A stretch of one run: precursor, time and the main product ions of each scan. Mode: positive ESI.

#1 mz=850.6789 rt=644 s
strong (>30%): 850.674
medium (5-30%): 158.966 226.948 848.662
weak (<5%): 184.986 192.032 352.906 577.476 668.641 686.595 781.583 782.505 784.138 784.492

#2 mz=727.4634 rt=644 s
strong (>30%): 727.461
medium (5-30%): 223.140 226.958 393.854 657.544 671.327 685.401 685.439 686.443

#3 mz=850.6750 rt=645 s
strong (>30%): 850.675
medium (5-30%): 158.968 226.954 645.544
weak (<5%): 184.077 221.078 355.070 429.088 646.513 646.559 784.477 785.472 848.558 848.655

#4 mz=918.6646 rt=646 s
strong (>30%): 226.950 850.680 851.677 852.692
medium (5-30%): 107.974 158.970 226.919 784.502 851.554 852.608 853.695 854.655 872.648
weak (<5%): 850.496

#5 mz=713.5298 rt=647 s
strong (>30%): 645.545 646.539
medium (5-30%): 119.090 270.918 359.022 577.477 643.518 644.436 644.537 647.556 709.580 710.523 710.593 711.618

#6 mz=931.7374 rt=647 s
strong (>30%): 931.742
medium (5-30%): 158.966 205.999 226.954 243.939 290.027 326.058 850.686 868.610 868.686
weak (<5%): 217.204 437.065 929.246 930.159

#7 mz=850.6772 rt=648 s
strong (>30%): 850.679
medium (5-30%): 158.967
weak (<5%): 95.097 167.067 226.955 297.277 322.178 355.070 484.302 645.539 646.538 782.456 784.452 848.659

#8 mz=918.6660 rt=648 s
strong (>30%): 850.677 851.682
medium (5-30%): 158.962 226.932 226.954 850.479 850.521 852.601 852.680 853.673
weak (<5%): 294.935 785.505 851.549 915.229

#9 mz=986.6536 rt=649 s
strong (>30%): 226.956 850.677 851.686
medium (5-30%): 135.000 158.968 226.932 294.941 850.516 852.588 852.673 854.701 984.671
weak (<5%): 641.024 853.672

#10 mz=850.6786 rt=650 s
strong (>30%): 850.677
weak (<5%): 158.968 184.073 225.032 226.950 484.299 485.223 645.551 784.486 848.615

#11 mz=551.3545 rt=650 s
strong (>30%): 551.357
medium (5-30%): 135.006 185.061 199.097 432.309

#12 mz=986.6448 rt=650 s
strong (>30%): 850.682 851.689
medium (5-30%): 158.966 226.950 850.533 851.557 852.691 853.704
weak (<5%): 294.947 374.234 769.930 854.603 873.652 984.693

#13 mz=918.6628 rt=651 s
strong (>30%): 850.676 851.677
medium (5-30%): 226.955 851.534 852.597 852.677 853.671
weak (<5%): 158.973 784.474 850.463 850.510 851.450 872.656

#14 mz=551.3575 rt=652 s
strong (>30%): 551.353
medium (5-30%): 175.033

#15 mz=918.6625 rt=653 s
strong (>30%): 850.673 851.680
medium (5-30%): 226.952 850.498 852.681 853.694
weak (<5%): 158.965 429.334 852.551 872.638 873.661

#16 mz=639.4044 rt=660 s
strong (>30%): 639.404
weak (<5%): 118.089 226.955

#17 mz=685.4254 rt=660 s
strong (>30%): 683.434 685.433
medium (5-30%): 135.002 412.000 616.541 618.542 618.579 619.521 620.539 683.310 683.552

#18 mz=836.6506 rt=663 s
strong (>30%): 834.671 836.649
medium (5-30%): 135.001 184.064 226.955 261.044 341.264 362.928 629.476 771.561 834.517

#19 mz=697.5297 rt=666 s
strong (>30%): 629.550 630.547
medium (5-30%): 629.385 630.425 631.480 631.563
weak (<5%): 104.101 117.963 229.046 288.992 325.225 339.179 632.521

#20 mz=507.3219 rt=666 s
strong (>30%): 507.326
medium (5-30%): 134.016 373.215 381.207
weak (<5%): 142.931 232.091 243.113 463.215

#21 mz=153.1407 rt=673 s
strong (>30%): 153.140
medium (5-30%): 107.072 111.089 125.110

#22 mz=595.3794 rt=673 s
strong (>30%): 595.378
medium (5-30%): 158.968 226.953 593.454
weak (<5%): 142.927 184.978 465.229 510.312

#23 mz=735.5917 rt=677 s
strong (>30%): 367.242
medium (5-30%): 158.966 164.010 192.009 265.149 365.187 365.230 366.231 368.238 369.244 670.602 733.522 733.565 733.597

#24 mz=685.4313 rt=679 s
strong (>30%): 683.433 685.439
medium (5-30%): 153.054 383.213 439.183 500.967 618.556 683.591

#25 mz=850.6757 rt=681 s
strong (>30%): 850.669
medium (5-30%): 109.103 158.964 316.940 784.479
weak (<5%): 238.087 306.845 365.255 671.640

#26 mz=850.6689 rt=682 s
strong (>30%): 850.673
medium (5-30%): 184.054
weak (<5%): 158.969 226.951 494.253 577.440 848.507 848.646

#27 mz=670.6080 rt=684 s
strong (>30%): 670.610
weak (<5%): 299.065

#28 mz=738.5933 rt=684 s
strong (>30%): 367.243 670.611 671.606
medium (5-30%): 368.245 670.468 672.615 674.605 735.578 736.592
weak (<5%): 135.008 226.924 357.170 369.248 672.518

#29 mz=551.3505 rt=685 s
strong (>30%): 551.347
medium (5-30%): 383.217
weak (<5%): 177.078

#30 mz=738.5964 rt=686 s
strong (>30%): 670.613 671.614
medium (5-30%): 120.967 367.237 670.471 672.609 674.605 735.578 736.604
weak (<5%): 670.435 671.496 672.559 673.466 673.612

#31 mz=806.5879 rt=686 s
strong (>30%): 670.609 671.611
medium (5-30%): 146.986 184.075 300.916 367.235 373.215 487.218 670.405 670.454 670.509 672.546 672.606 735.597

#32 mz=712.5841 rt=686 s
strong (>30%): 644.592 645.598
medium (5-30%): 135.008 373.224 435.412 443.169 485.335 599.590 643.484 643.551 644.480 645.561 646.612 647.546

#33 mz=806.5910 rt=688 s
strong (>30%): 184.074 670.601 671.614
medium (5-30%): 226.951 524.270 530.226 670.501 672.614 673.569 674.565 674.604 735.605 736.606

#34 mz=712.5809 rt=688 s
strong (>30%): 644.592 645.593
medium (5-30%): 643.542 645.531 646.564 646.595 647.564
weak (<5%): 123.082 172.040 226.912 644.445 646.495 648.555 709.478

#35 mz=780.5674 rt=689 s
strong (>30%): 644.592 645.591
medium (5-30%): 184.072 643.570 645.545 646.597
weak (<5%): 135.006 151.042 158.965 184.034 284.988 572.009

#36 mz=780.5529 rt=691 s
strong (>30%): 644.593 645.591
medium (5-30%): 162.050 184.075 646.605 777.545
weak (<5%): 226.950 311.292 647.521

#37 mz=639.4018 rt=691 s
strong (>30%): 639.408
weak (<5%): 637.561

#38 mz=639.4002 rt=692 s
strong (>30%): 639.408
medium (5-30%): 637.520
weak (<5%): 132.991 135.004 162.056 174.998 216.898 268.997 637.360

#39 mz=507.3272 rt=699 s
strong (>30%): 507.326
medium (5-30%): 155.079 162.039 318.980 381.175 436.923 504.305 505.325
weak (<5%): 257.272

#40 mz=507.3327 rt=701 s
strong (>30%): 507.328
medium (5-30%): 135.006 191.087 205.052 437.201 505.288
weak (<5%): 188.072 234.930 262.102 368.923 440.183

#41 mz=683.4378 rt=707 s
strong (>30%): 683.438
medium (5-30%): 104.114 135.001 158.964 162.969 176.066 226.945 244.111 279.124 344.947 544.242 600.862 617.558

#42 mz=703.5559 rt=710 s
strong (>30%): 158.968 226.951 335.214 336.218 703.554
medium (5-30%): 217.158 227.959 333.201 335.112 336.180 337.208 632.565 633.579 701.543

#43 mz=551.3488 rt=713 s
strong (>30%): 551.355
medium (5-30%): 140.974 213.016
weak (<5%): 111.024 171.059 233.069 313.173 328.976

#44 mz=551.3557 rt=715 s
strong (>30%): 176.079 213.013 549.594

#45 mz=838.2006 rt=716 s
strong (>30%): 167.055 226.953 239.095 240.097 299.058 301.060 355.070 356.073 357.066 838.198
medium (5-30%): 225.040 300.055 359.036 361.017

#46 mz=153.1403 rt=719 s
strong (>30%): 153.140
medium (5-30%): 96.073 111.098 125.108
weak (<5%): 96.053 112.110 125.062 125.088 126.116

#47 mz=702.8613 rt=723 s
strong (>30%): 226.953
medium (5-30%): 147.109 158.901 158.964 223.056 333.175 335.219 355.001 662.335

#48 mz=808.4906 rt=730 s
strong (>30%): 184.075 808.489
medium (5-30%): 146.981 164.008 167.983 185.083 185.995 200.952 226.953 480.247 487.227 544.268 552.245 627.535

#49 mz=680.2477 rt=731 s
strong (>30%): 544.266 545.273
medium (5-30%): 200.955 226.954 542.244 546.255
weak (<5%): 135.007 270.974 336.930 544.154 545.172 612.253 677.510 680.251

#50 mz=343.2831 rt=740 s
strong (>30%): 184.073 264.271
medium (5-30%): 125.003 140.871 184.036 186.077 256.259 257.271 264.236 265.232 265.265 339.235
weak (<5%): 185.079 204.806

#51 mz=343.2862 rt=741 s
strong (>30%): 184.074 264.266
medium (5-30%): 121.109 125.007 184.039 265.268
weak (<5%): 98.983 161.138 185.080 194.187 196.209 225.100 275.010

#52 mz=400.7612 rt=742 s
strong (>30%): 184.074
medium (5-30%): 185.080 256.003 264.271 274.012
weak (<5%): 104.108 115.963 133.976 240.069 257.005 272.018 293.152 367.195 370.251

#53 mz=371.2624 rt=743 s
strong (>30%): 216.978 258.045 264.269
medium (5-30%): 104.110 180.959 184.075 190.965 198.971 216.945 240.023 265.255 276.049 362.238 371.265

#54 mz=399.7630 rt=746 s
strong (>30%): 184.075 256.004 274.016
medium (5-30%): 104.111 115.968 133.973 151.983 214.943 254.014 257.004 264.271 367.194 370.244 388.261

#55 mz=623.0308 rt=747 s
strong (>30%): 477.990 540.005 558.014 623.033
medium (5-30%): 289.945 331.952 393.971 413.979 415.973 455.987 457.985 475.993 539.918 541.009

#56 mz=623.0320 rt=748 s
strong (>30%): 477.988 540.005 558.014 623.031
medium (5-30%): 289.947 331.954 351.964 353.961 393.968 413.979 415.972 455.983 475.992 541.009

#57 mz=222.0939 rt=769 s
strong (>30%): 149.026
medium (5-30%): 105.038 121.032 150.032 155.979 167.039 222.098
weak (<5%): 120.913 133.073 148.973 151.027 178.083 187.964 209.015

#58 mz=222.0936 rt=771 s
strong (>30%): 149.026
medium (5-30%): 105.040 167.023 204.081 222.094
weak (<5%): 121.016 146.993 150.022 168.944 177.056 209.025

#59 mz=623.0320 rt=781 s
strong (>30%): 477.990 540.006 558.017 623.031
medium (5-30%): 329.957 331.956 351.961 393.970 413.975 415.975 455.983 457.983 475.995 541.005

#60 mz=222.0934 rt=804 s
strong (>30%): 149.024
medium (5-30%): 105.040 121.033 150.026 177.057 222.090
weak (<5%): 106.034 148.103 148.976 167.040 178.077 188.959 204.083 207.042

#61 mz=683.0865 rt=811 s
strong (>30%): 622.030
medium (5-30%): 429.024 539.980 540.011 558.020 622.915 623.030 624.014

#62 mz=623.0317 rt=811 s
strong (>30%): 477.988 540.006 558.018 623.034
medium (5-30%): 289.940 291.938 331.953 351.957 393.971 413.978 415.975 455.988 475.996 541.006

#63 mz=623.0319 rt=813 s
strong (>30%): 477.989 540.005 558.019 623.031
medium (5-30%): 289.944 331.955 351.956 393.971 413.975 415.972 455.987 457.976 475.991 541.004

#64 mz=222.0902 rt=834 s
strong (>30%): 149.024 222.093
medium (5-30%): 105.039 106.036 121.033 150.031 167.045 177.040 178.078 179.091 196.915 204.948

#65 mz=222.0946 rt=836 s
strong (>30%): 149.027
medium (5-30%): 105.014 105.035 106.048 121.028 150.029 167.035 167.998 182.948 191.007 204.065 222.092
weak (<5%): 122.035

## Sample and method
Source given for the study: animalia
Mass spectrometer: maXis
Preparation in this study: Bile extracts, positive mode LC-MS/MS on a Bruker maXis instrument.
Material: bile
Method: positive mode LC-MS/MS, maXis
Dataset: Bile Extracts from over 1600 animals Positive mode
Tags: Bile Acids, Animals, Bile Salts
